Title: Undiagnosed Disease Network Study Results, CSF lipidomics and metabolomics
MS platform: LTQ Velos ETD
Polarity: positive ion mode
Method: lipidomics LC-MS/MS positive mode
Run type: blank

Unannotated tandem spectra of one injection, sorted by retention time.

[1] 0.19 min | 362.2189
m_z = [99.085, 101.056, 113.142, 115.083, 157.196, 285.144, 299.061, 301.105, 302.252, 317.238, 319.162, 327.211, 344.113, 345.180]
y = [0.107, 0.082, 0.144, 0.055, 0.124, 0.085, 0.070, 0.060, 0.086, 0.060, 0.092, 0.191, 0.201, 1.000]

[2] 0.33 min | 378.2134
m_z = [97.065, 99.044, 117.899, 123.081, 134.865, 141.092, 166.038, 171.883, 180.900, 315.794, 333.963, 354.932, 360.202]
y = [0.850, 1.000, 0.301, 0.608, 0.316, 0.396, 0.289, 0.306, 0.347, 0.345, 0.306, 0.319, 0.326]

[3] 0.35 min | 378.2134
m_z = [99.130, 101.121, 111.151, 113.079, 115.132, 141.168, 157.199, 248.235, 290.236, 291.333, 318.194, 343.246, 360.296, 361.290]
y = [0.290, 0.223, 0.240, 0.417, 0.199, 0.189, 0.155, 0.161, 0.137, 0.169, 0.318, 0.555, 1.000, 0.458]

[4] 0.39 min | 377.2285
m_z = [123.145, 195.115, 271.047, 289.229, 303.140, 317.126, 319.242, 330.932, 333.004, 334.896, 341.290, 342.292, 359.171, 360.187]
y = [0.127, 0.114, 0.165, 0.122, 0.115, 0.472, 0.323, 0.110, 0.128, 0.091, 0.145, 0.182, 1.000, 0.503]

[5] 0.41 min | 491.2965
m_z = [371.092, 401.349, 403.187, 406.997, 417.288, 429.063, 431.140, 431.956, 433.085, 447.125, 455.171, 456.156, 473.146, 474.280]
y = [0.220, 0.128, 0.399, 0.128, 0.280, 0.172, 0.428, 0.150, 0.342, 0.178, 0.152, 0.162, 1.000, 0.570]

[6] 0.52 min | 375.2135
m_z = [173.203, 255.110, 277.111, 298.198, 313.121, 315.086, 317.083, 319.089, 329.184, 330.199, 331.118, 357.199, 358.158, 359.232]
y = [0.135, 0.129, 0.149, 0.140, 0.136, 0.527, 0.230, 0.383, 0.283, 0.139, 0.211, 1.000, 0.743, 0.123]

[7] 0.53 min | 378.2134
m_z = [97.065, 99.044, 99.126, 108.056, 113.060, 115.075, 123.080, 127.937, 160.042, 292.216, 305.368, 324.183, 360.115]
y = [0.570, 1.000, 0.434, 0.485, 0.971, 0.765, 0.856, 0.391, 0.429, 0.471, 0.531, 0.443, 0.692]

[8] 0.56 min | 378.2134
m_z = [97.096, 99.119, 101.079, 113.137, 123.106, 157.038, 237.080, 320.872, 327.110, 334.394, 342.301, 343.226, 360.327, 361.182]
y = [0.316, 0.453, 0.267, 0.286, 0.266, 0.222, 0.150, 0.220, 0.179, 0.148, 0.306, 0.253, 1.000, 0.760]

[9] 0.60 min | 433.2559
m_z = [275.137, 303.210, 313.196, 320.930, 323.085, 345.194, 373.106, 375.148, 386.932, 389.023, 397.344, 398.256, 415.207, 416.173]
y = [0.136, 0.116, 0.106, 0.469, 0.192, 0.226, 0.511, 0.185, 0.119, 0.241, 0.114, 0.160, 1.000, 0.919]

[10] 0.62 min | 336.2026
m_z = [97.114, 101.013, 115.071, 123.061, 131.067, 169.107, 201.133, 248.154, 276.149, 277.150, 278.198, 301.120, 318.162, 319.094]
y = [0.199, 0.101, 0.144, 0.182, 0.187, 0.133, 0.101, 0.209, 0.125, 0.126, 0.147, 0.207, 1.000, 0.984]

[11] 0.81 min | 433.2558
m_z = [275.158, 321.002, 322.818, 345.193, 359.275, 373.215, 375.117, 387.384, 389.102, 390.403, 398.210, 403.340, 415.194, 416.252]
y = [0.268, 0.562, 0.345, 0.139, 0.175, 0.282, 0.237, 0.132, 0.263, 0.120, 0.115, 0.155, 1.000, 0.660]

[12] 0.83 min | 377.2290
m_z = [289.064, 290.001, 303.002, 317.003, 318.094, 319.189, 331.272, 333.167, 335.148, 341.166, 342.191, 349.697, 359.158, 360.174]
y = [0.103, 0.070, 0.134, 0.502, 0.077, 0.252, 0.143, 0.217, 0.110, 0.135, 0.180, 0.074, 1.000, 0.284]

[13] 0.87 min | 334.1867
m_z = [97.036, 99.060, 101.029, 109.107, 113.067, 115.009, 123.129, 149.105, 167.094, 169.140, 171.070, 299.089, 316.170, 317.069]
y = [0.354, 0.152, 0.361, 0.180, 0.344, 0.284, 0.161, 0.208, 0.190, 0.195, 0.339, 0.195, 0.203, 1.000]

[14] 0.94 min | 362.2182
m_z = [97.096, 99.017, 101.010, 111.108, 113.087, 123.160, 157.099, 285.170, 302.198, 305.052, 317.254, 327.171, 344.380, 345.181]
y = [0.112, 0.145, 0.096, 0.072, 0.165, 0.069, 0.114, 0.113, 0.074, 0.073, 0.070, 0.170, 0.309, 1.000]

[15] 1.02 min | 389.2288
m_z = [269.146, 277.243, 291.176, 301.184, 305.047, 329.099, 330.987, 345.175, 347.266, 353.144, 354.209, 361.241, 371.155, 372.158]
y = [0.141, 0.088, 0.087, 0.127, 0.098, 0.400, 0.145, 0.110, 0.105, 0.151, 0.206, 0.108, 0.983, 1.000]

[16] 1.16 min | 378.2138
m_z = [97.065, 99.044, 101.060, 111.081, 115.076, 141.092, 142.099, 217.032, 360.111, 366.067]
y = [0.529, 0.863, 0.588, 0.569, 1.000, 0.542, 0.597, 0.440, 0.644, 0.374]

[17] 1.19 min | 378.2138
m_z = [97.053, 99.069, 115.112, 121.030, 141.151, 157.042, 248.231, 315.304, 318.136, 319.129, 320.159, 343.180, 360.277, 361.066]
y = [0.148, 0.365, 0.273, 0.156, 0.338, 0.187, 0.206, 0.144, 0.231, 0.233, 0.132, 0.411, 0.793, 1.000]

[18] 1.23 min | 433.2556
m_z = [211.112, 275.150, 321.025, 322.955, 335.204, 345.308, 359.281, 373.043, 375.047, 387.111, 389.084, 398.260, 415.196, 416.336]
y = [0.161, 0.136, 0.331, 0.156, 0.118, 0.146, 0.154, 0.493, 0.143, 0.129, 0.235, 0.142, 1.000, 0.910]

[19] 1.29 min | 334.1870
m_z = [97.099, 99.014, 101.100, 109.151, 113.140, 115.035, 123.132, 149.068, 169.067, 171.098, 204.209, 299.114, 316.139, 317.091]
y = [0.285, 0.170, 0.333, 0.185, 0.258, 0.293, 0.143, 0.273, 0.286, 0.336, 0.138, 0.248, 0.373, 1.000]

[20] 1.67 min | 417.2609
m_z = [285.210, 287.150, 329.136, 343.262, 355.120, 357.180, 359.257, 361.247, 371.282, 373.079, 381.237, 399.118, 400.160, 400.892]
y = [0.147, 0.125, 0.319, 0.206, 0.105, 0.332, 0.128, 0.243, 0.107, 0.182, 0.125, 1.000, 0.477, 0.307]

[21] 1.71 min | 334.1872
m_z = [97.042, 99.072, 101.050, 109.122, 111.133, 113.135, 115.112, 149.101, 167.049, 169.112, 171.094, 257.129, 316.104, 317.140]
y = [0.301, 0.163, 0.434, 0.184, 0.187, 0.205, 0.251, 0.172, 0.200, 0.267, 0.314, 0.155, 0.257, 1.000]

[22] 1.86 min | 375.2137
m_z = [123.017, 270.730, 287.031, 291.245, 299.173, 313.298, 314.994, 315.866, 317.136, 319.149, 331.049, 340.220, 357.196, 358.253]
y = [0.082, 0.112, 0.180, 0.139, 0.094, 0.102, 0.271, 0.101, 0.197, 0.265, 0.230, 0.200, 1.000, 0.633]

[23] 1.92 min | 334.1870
m_z = [97.096, 99.047, 101.059, 109.135, 113.080, 115.080, 123.125, 149.083, 167.107, 169.161, 171.122, 299.120, 316.221, 317.126]
y = [0.423, 0.217, 0.290, 0.315, 0.246, 0.333, 0.183, 0.297, 0.213, 0.313, 0.401, 0.228, 0.393, 1.000]

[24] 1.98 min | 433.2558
m_z = [275.113, 289.272, 303.255, 317.164, 321.029, 322.991, 345.350, 373.162, 375.132, 387.317, 397.351, 398.319, 415.214, 416.239]
y = [0.082, 0.080, 0.114, 0.078, 0.237, 0.294, 0.131, 0.292, 0.221, 0.111, 0.132, 0.084, 1.000, 0.757]

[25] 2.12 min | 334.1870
m_z = [101.125, 109.072, 113.066, 115.111, 123.137, 141.132, 149.102, 167.085, 169.142, 171.131, 257.224, 299.129, 316.195, 317.210]
y = [0.320, 0.165, 0.217, 0.273, 0.160, 0.137, 0.203, 0.215, 0.280, 0.292, 0.160, 0.225, 0.291, 1.000]

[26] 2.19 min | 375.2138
m_z = [255.149, 277.040, 287.229, 298.866, 315.143, 317.296, 319.250, 329.254, 331.221, 333.396, 340.328, 347.359, 357.154, 358.116]
y = [0.427, 0.188, 0.131, 0.123, 0.111, 0.108, 0.366, 0.130, 0.113, 0.117, 0.096, 0.114, 1.000, 0.678]

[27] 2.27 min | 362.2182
m_z = [101.135, 111.085, 113.152, 115.125, 157.084, 169.175, 232.102, 299.111, 317.252, 318.194, 327.164, 334.219, 344.249, 345.150]
y = [0.053, 0.047, 0.073, 0.050, 0.073, 0.084, 0.051, 0.068, 0.053, 0.055, 0.170, 0.058, 0.320, 1.000]

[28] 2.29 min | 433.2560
m_z = [275.166, 313.069, 320.950, 322.906, 334.968, 345.248, 359.360, 373.288, 375.274, 387.306, 389.165, 397.223, 415.272, 416.251]
y = [0.028, 0.128, 0.059, 0.041, 0.087, 0.031, 0.027, 0.041, 0.053, 0.047, 0.076, 0.056, 0.377, 1.000]

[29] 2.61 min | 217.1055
m_z = [111.115, 155.072, 157.109, 158.096, 159.146, 171.204, 173.087, 175.181, 175.992, 181.206, 185.153, 189.149, 199.152, 217.103]
y = [0.078, 0.320, 0.091, 0.115, 0.018, 0.054, 0.375, 0.034, 0.034, 0.027, 0.020, 0.074, 0.483, 1.000]

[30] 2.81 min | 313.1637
m_z = [137.066, 169.123, 181.127, 183.068, 195.086, 225.232, 231.124, 239.146, 253.222, 255.188, 267.184, 277.163, 281.142, 295.135]
y = [0.145, 0.183, 0.529, 0.299, 0.250, 0.295, 0.156, 0.155, 0.177, 0.251, 0.207, 0.131, 0.183, 1.000]

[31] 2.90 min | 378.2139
m_z = [97.065, 99.044, 101.059, 115.076, 128.954, 141.091, 142.101, 203.889, 211.209, 338.200, 338.228, 360.174]
y = [1.000, 0.800, 0.644, 0.666, 0.939, 0.983, 0.549, 0.377, 0.363, 0.383, 0.371, 0.441]

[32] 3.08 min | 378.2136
m_z = [95.085, 97.065, 99.044, 103.037, 107.923, 113.060, 115.076, 123.080, 128.954, 141.092, 226.266, 322.755, 360.199, 370.161]
y = [0.600, 1.000, 0.655, 0.412, 0.386, 0.767, 0.740, 0.508, 0.520, 0.600, 0.399, 0.409, 0.503, 0.451]

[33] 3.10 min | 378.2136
m_z = [99.109, 101.109, 111.131, 115.114, 123.035, 248.151, 293.163, 315.259, 317.933, 320.289, 334.201, 343.117, 360.289, 361.200]
y = [0.233, 0.093, 0.113, 0.362, 0.151, 0.229, 0.126, 0.106, 0.200, 0.099, 0.117, 0.433, 1.000, 0.750]

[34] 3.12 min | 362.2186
m_z = [99.045, 101.117, 111.035, 113.062, 123.102, 141.129, 157.069, 215.111, 285.206, 302.169, 303.142, 327.157, 344.251, 345.133]
y = [0.071, 0.082, 0.074, 0.103, 0.076, 0.050, 0.112, 0.060, 0.050, 0.138, 0.044, 0.127, 0.362, 1.000]

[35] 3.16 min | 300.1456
m_z = [177.229, 200.114, 223.027, 226.236, 237.175, 240.225, 241.091, 254.121, 258.258, 265.268, 268.035, 272.315, 282.106, 283.142]
y = [0.039, 0.050, 0.030, 0.040, 0.048, 0.077, 0.087, 0.079, 0.039, 0.031, 0.056, 0.031, 0.552, 1.000]

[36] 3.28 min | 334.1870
m_z = [97.133, 99.070, 101.124, 109.031, 111.072, 113.053, 115.141, 149.135, 167.106, 169.189, 171.051, 299.184, 317.170, 334.191]
y = [0.325, 0.177, 0.308, 0.148, 0.141, 0.172, 0.231, 0.143, 0.168, 0.187, 0.311, 0.153, 1.000, 0.406]

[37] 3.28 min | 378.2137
m_z = [93.968, 97.065, 99.044, 101.060, 114.069, 115.075, 129.853, 141.092, 145.169, 145.971, 202.812, 296.958, 304.755, 354.369]
y = [0.296, 0.724, 1.000, 0.357, 0.286, 0.329, 0.289, 0.410, 0.264, 0.250, 0.264, 0.332, 0.344, 0.270]

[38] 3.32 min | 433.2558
m_z = [275.230, 289.076, 318.917, 320.848, 323.034, 345.190, 358.088, 373.136, 375.145, 389.152, 397.314, 398.153, 415.186, 416.233]
y = [0.080, 0.138, 0.090, 0.382, 0.133, 0.128, 0.111, 0.465, 0.219, 0.146, 0.106, 0.140, 0.814, 1.000]

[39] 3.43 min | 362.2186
m_z = [99.087, 101.052, 111.119, 113.054, 123.159, 157.098, 169.156, 299.191, 302.182, 303.212, 319.215, 327.067, 344.238, 345.146]
y = [0.151, 0.063, 0.053, 0.077, 0.047, 0.090, 0.044, 0.080, 0.069, 0.079, 0.040, 0.179, 0.241, 1.000]

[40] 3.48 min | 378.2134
m_z = [97.064, 97.121, 99.044, 101.060, 115.075, 123.081, 135.156, 243.281, 248.856, 248.975, 254.085, 344.209, 347.144, 360.220]
y = [0.775, 0.412, 1.000, 0.375, 0.751, 0.601, 0.447, 0.399, 0.374, 0.333, 0.428, 0.363, 0.401, 0.457]

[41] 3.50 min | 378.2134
m_z = [97.124, 99.022, 101.065, 111.138, 113.041, 115.132, 123.113, 157.076, 315.174, 318.022, 343.203, 360.115, 361.128, 378.210]
y = [0.159, 0.156, 0.081, 0.090, 0.100, 0.080, 0.090, 0.082, 0.082, 0.109, 0.118, 0.472, 0.508, 1.000]

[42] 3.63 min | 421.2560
m_z = [123.046, 265.247, 323.088, 333.372, 339.011, 359.129, 361.055, 363.120, 375.341, 377.214, 381.102, 386.373, 403.232, 404.296]
y = [0.076, 0.075, 0.072, 0.105, 0.101, 0.081, 0.379, 0.195, 0.143, 0.139, 0.066, 0.068, 1.000, 0.171]

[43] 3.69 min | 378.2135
m_z = [97.065, 99.044, 101.059, 115.076, 123.080, 126.844, 141.091, 178.948, 281.111, 296.958, 360.187]
y = [0.695, 1.000, 0.404, 0.501, 0.572, 0.309, 0.692, 0.313, 0.325, 0.591, 0.382]

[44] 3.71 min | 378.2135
m_z = [97.104, 99.124, 113.048, 123.097, 157.063, 248.181, 318.194, 319.061, 320.073, 337.067, 342.336, 343.141, 360.278, 361.247]
y = [0.246, 0.567, 0.178, 0.219, 0.166, 0.267, 0.458, 0.211, 0.241, 0.190, 0.225, 0.262, 1.000, 0.772]

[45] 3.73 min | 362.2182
m_z = [95.102, 97.128, 99.077, 113.057, 115.130, 157.131, 299.063, 302.340, 303.199, 319.033, 321.105, 327.111, 345.195, 362.219]
y = [0.059, 0.106, 0.103, 0.113, 0.062, 0.112, 0.065, 0.061, 0.072, 0.060, 0.079, 0.161, 1.000, 0.254]

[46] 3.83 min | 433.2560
m_z = [141.101, 275.174, 289.114, 320.932, 322.805, 329.286, 345.382, 373.124, 375.162, 389.142, 397.113, 398.304, 415.164, 416.245]
y = [0.089, 0.166, 0.086, 0.165, 0.239, 0.101, 0.167, 0.329, 0.099, 0.142, 0.140, 0.166, 1.000, 0.906]

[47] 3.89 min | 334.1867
m_z = [97.103, 99.106, 101.064, 109.050, 113.090, 115.155, 149.024, 157.071, 167.098, 169.110, 171.145, 257.176, 316.161, 317.119]
y = [0.389, 0.182, 0.375, 0.255, 0.292, 0.268, 0.163, 0.213, 0.249, 0.284, 0.378, 0.161, 0.325, 1.000]

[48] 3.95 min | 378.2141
m_z = [95.085, 97.065, 99.044, 101.059, 113.061, 123.081, 141.092, 156.143, 253.728, 255.025, 275.153, 360.116, 360.267, 364.840]
y = [0.389, 0.764, 1.000, 0.415, 0.650, 0.699, 0.540, 0.367, 0.388, 0.417, 0.390, 0.350, 0.382, 0.353]

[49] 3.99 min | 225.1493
m_z = [109.071, 123.087, 137.086, 143.028, 151.186, 165.119, 167.143, 179.089, 183.157, 189.170, 193.072, 197.082, 207.106, 208.873]
y = [0.074, 0.060, 0.065, 0.066, 0.067, 0.237, 0.091, 0.271, 0.229, 0.087, 0.078, 0.178, 1.000, 0.080]

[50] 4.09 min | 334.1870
m_z = [97.039, 99.087, 101.065, 113.021, 115.048, 149.120, 155.195, 167.104, 169.043, 171.062, 274.038, 299.052, 316.214, 317.139]
y = [0.414, 0.229, 0.338, 0.250, 0.384, 0.332, 0.244, 0.212, 0.289, 0.434, 0.203, 0.379, 0.392, 1.000]

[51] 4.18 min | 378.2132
m_z = [97.065, 99.045, 113.060, 115.076, 116.946, 131.070, 246.029, 360.174]
y = [0.768, 1.000, 0.527, 0.429, 0.297, 0.428, 0.287, 0.399]

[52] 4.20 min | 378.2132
m_z = [97.112, 99.020, 101.140, 113.116, 157.119, 248.113, 315.074, 318.146, 321.086, 334.293, 337.182, 343.252, 360.141, 361.175]
y = [0.146, 0.447, 0.144, 0.203, 0.380, 0.254, 0.154, 0.180, 0.231, 0.220, 0.231, 0.150, 0.683, 1.000]

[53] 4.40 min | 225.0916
m_z = [123.158, 137.099, 140.157, 143.148, 147.142, 165.152, 166.209, 167.032, 179.191, 183.180, 189.143, 193.185, 197.133, 207.105]
y = [0.118, 0.071, 0.043, 0.047, 0.069, 0.413, 0.098, 0.110, 0.243, 0.116, 0.106, 0.055, 0.606, 1.000]

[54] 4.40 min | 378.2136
m_z = [94.921, 95.085, 97.065, 99.044, 101.060, 111.080, 115.075, 123.081, 131.071, 141.092, 142.098, 165.091, 360.211, 360.274]
y = [0.534, 0.474, 0.803, 1.000, 0.762, 0.545, 0.697, 0.835, 0.844, 0.866, 0.587, 0.548, 0.502, 0.548]

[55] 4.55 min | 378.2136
m_z = [97.065, 98.107, 99.044, 101.060, 108.919, 123.080, 131.071, 137.097, 141.092, 142.100, 220.242, 265.120, 280.065, 360.266]
y = [0.860, 0.352, 1.000, 0.363, 0.375, 0.585, 0.515, 0.535, 0.755, 0.594, 0.329, 0.417, 0.393, 0.510]

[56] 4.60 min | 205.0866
m_z = [119.114, 123.118, 133.043, 139.141, 143.076, 147.130, 149.109, 157.191, 159.167, 161.160, 163.114, 164.025, 177.188, 187.133]
y = [0.139, 0.089, 0.070, 0.056, 0.037, 0.279, 1.000, 0.081, 0.296, 0.375, 0.656, 0.082, 0.487, 0.790]

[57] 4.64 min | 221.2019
m_z = [111.070, 113.076, 125.137, 137.180, 147.170, 159.033, 161.158, 163.155, 165.160, 175.128, 179.183, 193.181, 203.115, 204.113]
y = [0.053, 0.060, 0.060, 0.047, 0.029, 0.025, 0.199, 0.124, 0.095, 0.183, 0.084, 0.114, 1.000, 0.098]

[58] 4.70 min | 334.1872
m_z = [97.127, 99.057, 101.051, 109.133, 113.102, 115.154, 149.138, 167.073, 169.004, 171.134, 274.273, 299.140, 316.250, 317.230]
y = [0.344, 0.224, 0.397, 0.197, 0.179, 0.221, 0.201, 0.235, 0.246, 0.432, 0.242, 0.223, 0.256, 1.000]

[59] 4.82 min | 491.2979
m_z = [115.893, 123.081, 142.949, 164.920, 213.939, 323.813, 350.885, 357.148, 371.163, 403.198]
y = [0.110, 0.157, 0.242, 0.285, 0.115, 0.144, 0.131, 0.405, 1.000, 0.172]

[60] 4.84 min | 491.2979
m_z = [361.213, 371.176, 389.140, 391.161, 403.248, 417.140, 431.189, 433.236, 445.236, 447.180, 455.146, 456.300, 473.336, 474.234]
y = [0.114, 0.147, 0.130, 0.151, 0.257, 0.120, 0.429, 0.415, 0.115, 0.192, 0.188, 0.185, 1.000, 0.360]

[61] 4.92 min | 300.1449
m_z = [210.102, 237.197, 240.239, 241.052, 242.120, 254.228, 257.153, 258.249, 282.203, 283.162]
y = [0.030, 0.096, 0.054, 0.038, 0.046, 0.072, 0.042, 0.035, 0.328, 1.000]

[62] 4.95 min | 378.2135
m_z = [97.003, 97.065, 99.044, 101.060, 113.060, 121.101, 123.081, 131.069, 142.099, 181.225, 235.997, 360.115, 360.222, 360.260]
y = [0.355, 0.949, 1.000, 0.529, 0.525, 0.518, 0.412, 0.498, 0.463, 0.291, 0.320, 0.379, 0.293, 0.333]

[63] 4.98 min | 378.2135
m_z = [99.133, 111.115, 113.093, 115.128, 123.068, 141.099, 248.153, 318.200, 320.079, 325.159, 343.191, 360.269, 361.133, 378.209]
y = [0.294, 0.201, 0.157, 0.156, 0.243, 0.159, 0.148, 0.239, 0.127, 0.113, 0.162, 0.594, 0.440, 1.000]

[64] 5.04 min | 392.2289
m_z = [99.054, 111.057, 113.153, 149.120, 167.097, 279.109, 280.199, 332.115, 334.074, 351.154, 357.242, 369.156, 374.270, 375.106]
y = [0.150, 0.147, 0.261, 0.351, 0.125, 0.232, 0.444, 0.233, 0.144, 0.675, 0.306, 0.235, 0.795, 1.000]

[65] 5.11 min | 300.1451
m_z = [189.120, 199.087, 212.180, 222.141, 239.271, 240.245, 241.040, 254.183, 255.199, 258.140, 259.044, 265.288, 282.161, 283.085]
y = [0.031, 0.038, 0.032, 0.043, 0.035, 0.038, 0.086, 0.045, 0.059, 0.047, 0.085, 0.060, 0.406, 1.000]

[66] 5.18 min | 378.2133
m_z = [97.065, 97.938, 99.044, 101.060, 111.081, 113.060, 115.075, 121.922, 123.080, 131.069, 141.092, 170.167, 360.219, 360.255]
y = [0.621, 0.310, 1.000, 0.472, 0.452, 0.389, 0.542, 0.305, 0.709, 0.353, 0.449, 0.307, 0.405, 0.305]

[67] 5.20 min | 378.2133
m_z = [99.049, 111.042, 113.055, 141.127, 142.136, 290.332, 318.173, 319.184, 320.256, 337.163, 343.257, 350.048, 360.143, 361.210]
y = [0.294, 0.226, 0.370, 0.173, 0.132, 0.155, 0.345, 0.110, 0.154, 0.253, 0.263, 0.114, 1.000, 0.702]

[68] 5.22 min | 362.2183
m_z = [97.043, 99.081, 101.105, 115.025, 123.107, 141.150, 157.096, 181.192, 285.093, 299.148, 302.223, 327.196, 344.387, 345.161]
y = [0.119, 0.125, 0.082, 0.076, 0.088, 0.056, 0.116, 0.077, 0.090, 0.091, 0.110, 0.218, 0.342, 1.000]

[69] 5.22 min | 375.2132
m_z = [107.958, 123.080, 123.117, 130.090, 160.175, 163.112, 216.949, 225.865, 263.048, 296.954, 319.109, 357.254, 361.340, 375.217]
y = [0.063, 0.127, 0.073, 0.064, 0.063, 0.076, 0.110, 0.072, 0.107, 0.073, 0.264, 0.085, 0.085, 1.000]

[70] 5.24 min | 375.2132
m_z = [123.113, 181.177, 185.228, 205.166, 263.212, 314.977, 317.176, 319.076, 331.123, 339.255, 340.194, 347.230, 357.209, 358.218]
y = [0.068, 0.075, 0.119, 0.068, 0.081, 0.189, 0.175, 0.268, 0.130, 0.107, 0.077, 0.091, 1.000, 0.514]

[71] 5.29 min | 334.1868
m_z = [97.123, 99.114, 101.109, 109.143, 113.003, 115.066, 149.135, 157.077, 169.079, 171.121, 271.119, 299.075, 316.192, 317.143]
y = [0.352, 0.179, 0.517, 0.186, 0.232, 0.271, 0.201, 0.163, 0.335, 0.306, 0.154, 0.220, 0.348, 1.000]

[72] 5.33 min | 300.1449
m_z = [211.159, 237.136, 239.079, 240.222, 241.041, 244.170, 255.149, 257.126, 258.237, 264.264, 265.157, 282.134, 283.136, 284.065]
y = [0.049, 0.063, 0.034, 0.058, 0.068, 0.040, 0.036, 0.054, 0.063, 0.031, 0.043, 0.353, 1.000, 0.042]

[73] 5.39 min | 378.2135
m_z = [97.070, 99.112, 101.133, 111.150, 113.111, 123.113, 248.199, 318.166, 334.204, 336.114, 337.207, 343.287, 360.222, 361.151]
y = [0.220, 0.218, 0.129, 0.134, 0.120, 0.184, 0.133, 0.218, 0.127, 0.146, 0.173, 0.150, 1.000, 0.394]

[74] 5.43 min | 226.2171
m_z = [72.094, 86.113, 120.114, 122.118, 124.059, 141.123, 165.135, 166.126, 167.129, 169.221, 180.191, 181.157, 208.160, 209.191]
y = [0.035, 0.769, 0.036, 0.072, 0.037, 0.361, 0.054, 0.548, 0.705, 0.173, 0.241, 0.030, 1.000, 0.146]

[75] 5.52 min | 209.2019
m_z = [109.119, 113.145, 123.144, 124.114, 133.103, 135.164, 149.097, 151.164, 152.187, 153.190, 163.172, 167.124, 182.234, 191.088]
y = [0.065, 0.062, 0.036, 0.024, 0.047, 0.098, 0.282, 0.168, 0.093, 0.096, 0.061, 0.293, 0.241, 1.000]

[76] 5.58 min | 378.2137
m_z = [97.114, 99.042, 111.119, 113.072, 115.033, 123.124, 141.130, 157.098, 248.142, 318.128, 320.213, 343.083, 360.243, 361.228]
y = [0.182, 0.324, 0.210, 0.241, 0.276, 0.317, 0.197, 0.243, 0.206, 0.402, 0.168, 0.165, 1.000, 0.706]

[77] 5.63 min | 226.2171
m_z = [100.078, 141.135, 150.135, 153.072, 162.954, 166.136, 167.141, 169.215, 180.168, 183.029, 184.200, 185.066, 208.116, 209.108]
y = [1.000, 0.428, 0.180, 0.057, 0.055, 0.300, 0.776, 0.076, 0.119, 0.048, 0.114, 0.064, 0.814, 0.197]

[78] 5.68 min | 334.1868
m_z = [97.061, 101.018, 109.069, 113.112, 115.058, 123.086, 141.113, 149.076, 167.095, 169.046, 171.157, 299.106, 316.154, 317.103]
y = [0.413, 0.427, 0.263, 0.320, 0.312, 0.198, 0.147, 0.246, 0.266, 0.240, 0.328, 0.219, 0.397, 1.000]

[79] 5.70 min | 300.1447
m_z = [186.120, 200.111, 212.235, 237.114, 239.226, 240.209, 241.091, 242.137, 245.000, 254.092, 265.007, 282.134, 283.190, 300.143]
y = [0.007, 0.009, 0.010, 0.008, 0.007, 0.012, 0.020, 0.016, 0.006, 0.013, 0.023, 0.064, 0.171, 1.000]

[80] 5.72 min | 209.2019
m_z = [113.142, 121.094, 123.135, 139.130, 149.017, 151.041, 152.183, 153.172, 163.119, 167.068, 181.010, 182.191, 191.115, 192.217]
y = [0.077, 0.064, 0.067, 0.164, 0.373, 0.148, 0.187, 0.111, 0.138, 0.307, 0.072, 0.230, 1.000, 0.103]

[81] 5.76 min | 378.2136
m_z = [95.085, 97.065, 99.044, 111.081, 113.060, 115.076, 123.081, 139.077, 141.092, 221.130, 262.048, 280.057, 355.124, 360.289]
y = [0.440, 1.000, 0.813, 0.542, 0.493, 0.646, 0.933, 0.402, 0.446, 0.387, 0.448, 0.492, 0.362, 0.369]

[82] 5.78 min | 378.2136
m_z = [97.128, 101.083, 111.076, 113.078, 115.077, 123.063, 141.127, 157.030, 248.272, 318.121, 337.114, 343.221, 360.242, 361.274]
y = [0.336, 0.158, 0.151, 0.123, 0.228, 0.233, 0.256, 0.155, 0.255, 0.298, 0.345, 0.195, 1.000, 0.542]

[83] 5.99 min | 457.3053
m_z = [181.123, 253.187, 255.047, 267.076, 325.164, 327.100, 369.145, 373.077, 397.124, 398.159, 399.229, 425.177, 439.216, 440.283]
y = [0.045, 0.059, 0.054, 0.049, 0.119, 0.090, 0.093, 0.067, 0.200, 0.062, 1.000, 0.050, 0.359, 0.127]

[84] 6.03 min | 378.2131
m_z = [99.044, 101.060, 111.080, 113.060, 115.075, 117.053, 123.081, 131.072, 226.246, 262.048, 332.295, 335.700, 336.670, 360.262]
y = [1.000, 0.445, 0.408, 0.595, 0.519, 0.311, 0.441, 0.517, 0.352, 0.607, 0.328, 0.377, 0.343, 0.391]

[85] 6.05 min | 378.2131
m_z = [99.082, 111.136, 113.138, 115.108, 123.101, 141.178, 157.077, 248.218, 315.105, 318.150, 343.239, 355.120, 360.264, 361.243]
y = [0.290, 0.281, 0.238, 0.158, 0.189, 0.148, 0.150, 0.284, 0.256, 0.309, 0.327, 0.250, 1.000, 0.930]

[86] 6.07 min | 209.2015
m_z = [113.108, 121.155, 123.085, 124.152, 135.092, 149.099, 151.155, 152.125, 153.183, 167.158, 177.077, 181.178, 182.176, 191.050]
y = [0.060, 0.068, 0.062, 0.051, 0.060, 0.432, 0.164, 0.100, 0.081, 0.341, 0.035, 0.057, 0.307, 1.000]

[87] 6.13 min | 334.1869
m_z = [97.069, 99.118, 101.130, 109.112, 113.023, 115.057, 141.096, 149.075, 167.187, 169.189, 171.034, 299.232, 316.114, 317.143]
y = [0.452, 0.181, 0.421, 0.301, 0.371, 0.282, 0.161, 0.216, 0.258, 0.352, 0.285, 0.298, 0.400, 1.000]

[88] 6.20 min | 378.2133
m_z = [97.065, 99.044, 101.060, 111.080, 115.075, 123.080, 141.091, 239.300, 261.046, 262.048, 280.058, 360.111, 360.170, 360.292]
y = [1.000, 0.982, 0.459, 0.579, 0.660, 0.627, 0.612, 0.394, 0.443, 0.593, 0.854, 0.439, 0.451, 0.425]

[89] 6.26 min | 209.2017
m_z = [111.119, 113.049, 135.085, 139.078, 149.132, 151.164, 152.190, 167.172, 181.195, 191.070, 192.164]
y = [0.025, 0.038, 0.077, 0.131, 0.430, 0.136, 0.092, 0.300, 0.085, 1.000, 0.030]

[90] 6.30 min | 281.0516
m_z = [168.166, 169.173, 181.125, 193.211, 206.188, 207.163, 221.170, 223.200, 235.198, 239.157, 245.209, 253.249, 263.114, 263.866]
y = [0.082, 0.096, 0.066, 0.065, 0.066, 0.135, 0.177, 0.093, 0.204, 0.060, 0.234, 0.062, 1.000, 0.086]

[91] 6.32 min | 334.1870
m_z = [97.033, 101.046, 113.115, 115.103, 131.024, 149.119, 155.069, 167.135, 169.037, 171.068, 257.089, 299.178, 316.191, 317.132]
y = [0.348, 0.464, 0.326, 0.329, 0.137, 0.335, 0.163, 0.223, 0.375, 0.351, 0.153, 0.216, 0.473, 1.000]
